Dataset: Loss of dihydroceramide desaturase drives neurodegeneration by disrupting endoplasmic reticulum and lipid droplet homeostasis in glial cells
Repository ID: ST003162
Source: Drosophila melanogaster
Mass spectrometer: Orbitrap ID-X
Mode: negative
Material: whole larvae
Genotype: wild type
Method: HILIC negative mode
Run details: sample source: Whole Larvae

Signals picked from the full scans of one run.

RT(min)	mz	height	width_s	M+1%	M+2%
3.80	274.062	1.8e4	16	-	-
3.80	202.058	1.2e4	13	-	-
3.80	166.064	4.7e4	5	11	-
3.80	202.071	3.4e4	9	-	-
3.80	173.488	2.4e4	7	-	-
3.81	136.071	1.9e4	15	-	-
3.82	573.130	3.8e4	5	-	-
3.83	535.156	2.5e4	5	-	-
3.83	269.081	1.9e4	10	-	-
3.83	238.085	1.2e4	12	-	-
3.83	267.066	5.0e4	8	-	-
3.83	129.039	1.9e4	81	-	-
3.83	196.065	1.8e4	6	-	-
3.83	304.047	1.5e4	10	-	-
3.84	164.072	1.8e5	2	-	-
3.84	571.132	1.0e5	3	-	-
3.84	306.050	4.7e4	10	-	-
3.84	267.067	4.6e4	3	-	-
3.84	487.650	1.5e4	6	48	-
3.84	508.165	1.5e4	6	-	-
3.85	166.064	5.7e4	8	-	-
3.85	208.935	3.5e4	24	-	-
3.85	168.061	2.1e4	14	-	-
3.85	267.099	1.3e4	7	-	-
3.86	151.026	1.8e5	2	-	-
3.86	254.698	4.4e4	7	29	-
3.86	130.957	3.0e4	72	-	-
3.86	216.036	2.3e4	11	-	-
3.86	108.020	1.5e4	13	-	-
3.86	132.954	1.4e4	54	-	-
3.86	486.642	1.4e4	6	-	-
3.87	152.996	8.0e4	6	-	-
3.87	129.019	6.5e4	3	-	-
3.88	210.932	1.4e4	13	-	-
3.89	131.091	1.8e5	3	-	-
3.90	256.094	4.3e4	5	-	-
3.90	98.967	1.1e5	10	-	-
3.90	173.009	9.2e4	3	-	-
3.90	87.009	3.3e4	12	-	-
3.91	152.996	9.1e4	4	-	-
